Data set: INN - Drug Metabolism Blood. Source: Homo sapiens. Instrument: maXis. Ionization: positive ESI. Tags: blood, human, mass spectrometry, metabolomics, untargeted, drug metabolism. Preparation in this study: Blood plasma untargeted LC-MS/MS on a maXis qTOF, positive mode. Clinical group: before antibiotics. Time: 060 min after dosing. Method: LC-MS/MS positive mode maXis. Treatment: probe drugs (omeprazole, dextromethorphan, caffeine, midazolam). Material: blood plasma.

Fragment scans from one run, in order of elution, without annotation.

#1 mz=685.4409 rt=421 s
685.4368	100
683.4316	17
496.9723	7
429.1719	9
414.9933	8
411.0841	6
348.9150	8
345.9876	7
342.7733	7
323.9839	8
322.8212	6
318.9936	6
303.0773	7
283.8434	6
220.9970	6
144.9857	8
129.9382	6
82.9443	7

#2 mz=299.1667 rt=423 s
297.2612	78
277.9099	49
253.1935	100
235.8990	73
171.9772	46
90.9753	70
80.9449	84

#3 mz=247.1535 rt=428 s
206.1362	4
202.0920	7
191.1171	5
187.9952	5
165.1140	4
158.9847	5
148.0848	6
129.9410	5
124.0861	100
124.0107	3
107.9667	5
80.9477	11

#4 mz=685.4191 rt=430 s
420.7916	98
413.0318	92
369.2510	62
357.9081	66
348.9335	100
341.0268	86
320.9033	62
301.2253	68
291.8686	64
286.9845	70
286.1037	64
278.9299	64
257.9551	62
223.8832	62
216.9252	72
193.0462	72
135.0009	64
132.9957	78

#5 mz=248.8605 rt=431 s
208.9624	7
206.1368	11
205.1059	7
189.1155	11
166.1198	9
125.0907	18
124.0862	100
90.9780	10
83.0607	8
82.9458	14
80.9495	18

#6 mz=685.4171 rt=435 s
671.6935	57
637.4619	49
464.8634	54
430.1054	52
425.0774	46
409.2587	55
355.0691	77
352.9065	52
351.8232	43
342.7682	45
324.8960	48
274.8842	46
213.1049	42
206.9000	55
190.9021	100
163.1087	54
162.0488	57
158.9681	57

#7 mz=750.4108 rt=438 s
747.5447	11
712.3837	32
711.3616	52
710.3802	60
709.3834	100
693.0309	12
683.0151	11
554.9235	11
546.7309	11
465.1335	18
459.1149	11
356.0601	11
346.7893	11
335.0020	11
318.9087	17
310.9126	12
293.8542	10
248.8658	16

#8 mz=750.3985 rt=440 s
712.3691	16
711.3815	38
710.3772	82
709.3775	100
697.4908	10
693.3583	20
677.3255	16
625.9302	10
571.7325	9
540.1678	10
291.9454	9
283.8839	10
226.0358	9
224.9871	9
216.9227	29
197.0798	10
191.0322	10
158.9645	11

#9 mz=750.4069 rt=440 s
713.3872	4
712.3864	15
711.3937	45
710.3890	25
709.3804	100
704.8420	4
696.3625	5
487.1835	6
448.7664	4
388.2438	5
350.9828	7
348.0121	4
342.1198	4
276.8757	4
253.1499	4
184.8890	4
162.1191	5
134.9855	5

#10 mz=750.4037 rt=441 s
748.4669	8
713.3929	7
712.3872	22
711.3860	58
710.3825	41
709.3845	100
695.3478	10
694.3576	7
694.3193	5
693.3287	6
692.4213	6
449.1362	8
409.2770	5
354.8944	6
297.0113	5
233.0737	6
219.1017	5
158.9626	5

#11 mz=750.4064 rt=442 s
747.5024	4
712.3763	19
711.9952	4
711.3813	45
710.3842	34
709.3815	100
695.3422	3
694.3603	5
693.3400	14
585.4619	5
584.0732	4
578.8517	4
531.6699	4
473.1532	4
471.1483	6
331.0943	4
243.9488	4
226.9494	6

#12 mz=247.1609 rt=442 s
206.8559	3
206.1401	8
189.1138	2
179.0248	3
165.1184	3
148.0877	14
125.0936	16
124.0864	100
83.0578	4

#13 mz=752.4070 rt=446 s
735.8073	5
713.3952	13
712.3788	20
711.3794	55
710.3866	46
709.3791	100
696.3516	8
694.3486	8
693.3522	13
653.3358	5
637.2861	6
589.7263	5
487.1762	5
388.2128	5
335.0347	5
258.9078	4
219.0954	8
216.9226	7

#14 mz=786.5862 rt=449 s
782.5643	10
738.6432	10
720.7923	14
650.8612	11
599.5335	14
599.4821	9
446.9982	9
380.8286	9
320.8648	9
310.9176	12
238.9011	9
226.9536	55
200.9510	35
185.0710	9
184.0723	100
182.0573	11
174.9521	16
90.9748	10

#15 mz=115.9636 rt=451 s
115.9661	100
106.9513	10
102.9339	8
92.9452	14
75.9238	6
74.9913	5
